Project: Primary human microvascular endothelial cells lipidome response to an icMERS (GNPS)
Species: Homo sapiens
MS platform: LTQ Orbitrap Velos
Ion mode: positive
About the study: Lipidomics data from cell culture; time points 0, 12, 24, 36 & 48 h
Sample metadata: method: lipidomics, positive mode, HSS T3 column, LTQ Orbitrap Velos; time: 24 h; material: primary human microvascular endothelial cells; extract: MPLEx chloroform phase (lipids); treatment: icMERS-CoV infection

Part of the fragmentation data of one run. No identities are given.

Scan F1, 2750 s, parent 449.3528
**above 60% of base peak** 141.0771 290.1625 291.1928
**25-60%** 142.1018 289.1274 309.1997 431.3937
**5-25%** 99.1035 123.1642 143.1100 149.0471 150.0390 151.0599 307.1939 308.2612 391.3559 413.4529
**below 5%** 137.1574 165.2124 167.1715 193.2430 235.2916 389.4527 407.4225 430.5142

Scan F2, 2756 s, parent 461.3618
**above 60% of base peak** 307.1606 321.1599
**25-60%** 85.0769 289.0763 443.4259
**5-25%** 83.1057 99.0852 121.0180 149.0027 155.0828 167.0182 191.0920 209.0674 303.1483 405.4068 442.4621 444.3601
**below 5%** 97.1331 123.1324 153.1024 219.2430 335.3338 377.3694 391.3038 401.2415 403.3631 404.6559 425.4481

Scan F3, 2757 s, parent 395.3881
**above 60% of base peak** 109.1010 395.3850
**25-60%** 95.0852 97.1009 111.1166 121.1012 123.1168 125.0960 137.1325 149.1325 151.1480 377.3774
**5-25%** 97.0647 107.0853 111.0804 115.0753 125.1323 127.1116 135.1169 139.1115 143.1060 163.1480 165.1644 167.1431 177.1637 191.1796 337.3462 359.3659

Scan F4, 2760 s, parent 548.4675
**above 60% of base peak** 530.4927
**25-60%** 493.3376 531.4308
**5-25%** 210.1671 211.2226 457.3337 473.2379 488.4858 490.5380 503.4416 512.5069
**below 5%** 135.1308 151.1987 205.1784 313.2068 387.1439 390.3671 418.2920 436.5032 446.4536 461.4452 471.4800 495.3776 502.4684 513.4755 518.5905 520.4919 532.5701

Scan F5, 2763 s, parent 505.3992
**above 60% of base peak** 487.4699
**5-25%** 347.3298 393.7761 449.1560 459.4526 469.4890 488.4073 496.8795
**below 5%** 137.0750 217.1944 285.1483 298.8515 333.2669 351.3387 371.3095 383.2106 415.4544 431.4161 445.3660 475.4966 477.5690

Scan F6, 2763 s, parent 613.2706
**above 60% of base peak** 596.1381
**25-60%** 239.1917
**5-25%** 339.9284
**below 5%** 557.2860 594.0749 594.7235

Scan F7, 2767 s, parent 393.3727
**above 60% of base peak** 109.1011 123.1169 137.1326 183.1380 375.3622
**25-60%** 95.0853 97.1010 111.1167 151.1483 165.1273 165.1639 179.1795 207.1746 249.2215 376.2594
**5-25%** 137.0962 141.0910 155.1070 179.1432 193.1590 193.1951 197.1539 221.1903 225.1851 267.2324 291.2687 309.2787 357.3514

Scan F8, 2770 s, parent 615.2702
**above 60% of base peak** 598.1057
**5-25%** 239.2420 240.2849 241.2255 341.1340 342.0002 559.4876 596.6885 606.9605
**below 5%** 340.0998 502.4524 503.5330 553.6379

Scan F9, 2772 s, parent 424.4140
**above 60% of base peak** 406.3843 407.3689
**25-60%** 326.3016
**5-25%** 125.0607 154.1340 253.1499 270.2561 364.4382 365.3743 368.2780 369.2227 378.4668 382.3758 389.4091 396.4377
**below 5%** 97.1328 156.0657 158.2072 163.1956 298.3078 308.3618 336.3524 350.2243 354.3648 379.3363 380.3460 388.3689 392.3948

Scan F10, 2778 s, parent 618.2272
**above 60% of base peak** 599.5726 600.6006
**25-60%** 561.6357 562.4636 601.4662
**5-25%** 210.1618 265.2481 279.1688 281.3151 296.3683 308.3543 341.2632 361.3391 387.3912 499.6823 506.5069 520.6970 530.6948 531.5612 533.4312 534.7752 542.9042 546.7130 559.6497 560.7460 571.6449 573.6153 581.6335

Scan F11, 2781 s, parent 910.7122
**above 60% of base peak** 283.0190
**5-25%** 227.2007 255.2316 283.2637 284.0224 311.2936 341.3065 628.5396 650.5206
**below 5%** 184.0746 203.0536 265.0102 342.3080 668.5330

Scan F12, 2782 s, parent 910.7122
**above 60% of base peak** 650.5921
**25-60%** 283.0059 651.5577
**5-25%** 283.9690 628.6089 629.6358 649.5804 893.7741
**below 5%** 255.2839 626.3960 627.5309 652.1832 668.6983 669.7930 875.8229 880.6505 892.5240

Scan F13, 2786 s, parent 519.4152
**above 60% of base peak** 501.4456
**5-25%** 151.1912 463.1808 483.5297
**below 5%** 109.0512 123.1598 137.1300 165.1706 205.0648 233.2185 251.2755 265.1897 293.2695 363.3209 375.6505 379.2949 407.2816 417.3748 419.3892 443.4442 459.4529 461.3590 473.4380 502.3829

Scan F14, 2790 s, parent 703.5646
**above 60% of base peak** 184.0204
**5-25%** 185.0354 186.0289 685.6052
**below 5%** 683.6235

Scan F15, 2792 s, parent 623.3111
**above 60% of base peak** 267.2681 567.3685 606.3741
**25-60%** 322.0163 605.7590
**5-25%** 371.0562 511.2634 566.7096 604.7182
**below 5%** 249.3101 547.5867 549.3392 563.5534 564.6274 565.4766 587.7441 588.6310 615.1975

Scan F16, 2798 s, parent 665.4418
**above 60% of base peak** 495.2656 535.2972 591.3583 647.4210
**25-60%** 146.9818 479.2323 497.2363 541.4774 551.3286 553.2986
**5-25%** 109.1001 133.9208 149.0592 184.0733 207.1398 227.2008 236.8026 309.2757 338.3355 352.3954 408.2607 419.4038 423.1753 439.2027 441.1773 464.4358 511.2636 540.4730

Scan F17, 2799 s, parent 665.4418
**above 60% of base peak** 647.4897
**25-60%** 609.3840
**5-25%** 541.5114 591.3793 608.7411
**below 5%** 540.6783 553.3198 607.4573 648.5270

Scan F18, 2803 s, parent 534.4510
**above 60% of base peak** 516.5295
**5-25%** 328.3990 423.1635 478.6942 479.3206 492.5468 498.5187 499.3544 517.5030
**below 5%** 152.1602 171.2238 264.2656 266.2909 306.3186 308.3204 327.6672 363.2495 380.3190 431.2599 434.7025 444.3403 446.4893 447.3644 461.4196 488.4753 490.5304 502.3739 519.5815

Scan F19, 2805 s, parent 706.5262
**above 60% of base peak** 184.0734
**5-25%** 185.0770 186.0778
**below 5%** 124.9998

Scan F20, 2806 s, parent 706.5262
**above 60% of base peak** 184.0392
**25-60%** 185.0185
**5-25%** 186.0182
**below 5%** 688.6114

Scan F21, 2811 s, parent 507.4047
**above 60% of base peak** 489.4806
**25-60%** 462.4187
**5-25%** 451.3185 461.4815 471.3875 488.5648
**below 5%** 123.1590 447.5156 448.3462 474.5691 490.5770

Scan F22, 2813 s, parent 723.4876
**above 60% of base peak** 540.4750
**25-60%** 184.0734
**5-25%** 146.9818 185.0773 664.4675
**below 5%** 500.4817 518.4905

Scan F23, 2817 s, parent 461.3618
**above 60% of base peak** 85.0891 99.0646 141.0931 155.0919 289.0171 303.1119 307.1742 321.1409
**5-25%** 83.0653 149.0091 167.0968 190.9483 209.0251 443.4518
**below 5%** 113.1386 121.0147 140.1735 287.8253 302.0343 405.4191 442.5308 444.4240

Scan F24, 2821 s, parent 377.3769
**above 60% of base peak** 377.3810
**25-60%** 109.1010 123.1168 167.1431
**5-25%** 95.0853 97.0645 97.1009 107.0854 111.0804 111.1167 121.1011 125.0960 125.1324 135.1169 137.1326 139.1120 149.1326 151.1483 163.1483 177.1638 191.1796 293.1862 302.1861 359.3689
**below 5%** 165.1629 181.1589 294.1881 303.1909

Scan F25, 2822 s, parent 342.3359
**above 60% of base peak** 282.3155

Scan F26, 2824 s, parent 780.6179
**above 60% of base peak** 227.2008 255.2321
**25-60%** 184.0735
**below 5%** 185.0772 199.1694 283.2633

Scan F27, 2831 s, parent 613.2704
**above 60% of base peak** 596.1584
**25-60%** 239.2072
**5-25%** 340.0307 594.6195

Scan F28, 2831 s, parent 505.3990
**above 60% of base peak** 486.9972
**25-60%** 137.1782 402.4101 447.4479 448.7738 449.5229 459.5121 461.0333 469.5005 488.4998 493.9301 496.9406
**5-25%** 123.1492 209.1676 211.2000 219.1526 229.1251 249.2254 255.2132 265.1977 295.2404 341.2789 355.7566 365.3650 393.4786 429.4497 445.3972 464.4267

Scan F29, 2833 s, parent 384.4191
**above 60% of base peak** 212.2523 366.4366
**5-25%** 216.2357 268.3355 328.3871 354.4218 367.4342
**below 5%** 156.1965 298.3195 300.3674

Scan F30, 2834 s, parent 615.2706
**above 60% of base peak** 598.3396
**25-60%** 239.2354 597.7037
**5-25%** 240.2830 342.0696 596.8984 607.3456
**below 5%** 253.2506 340.0771 341.1558 502.5600 503.4833 557.9001 595.8723
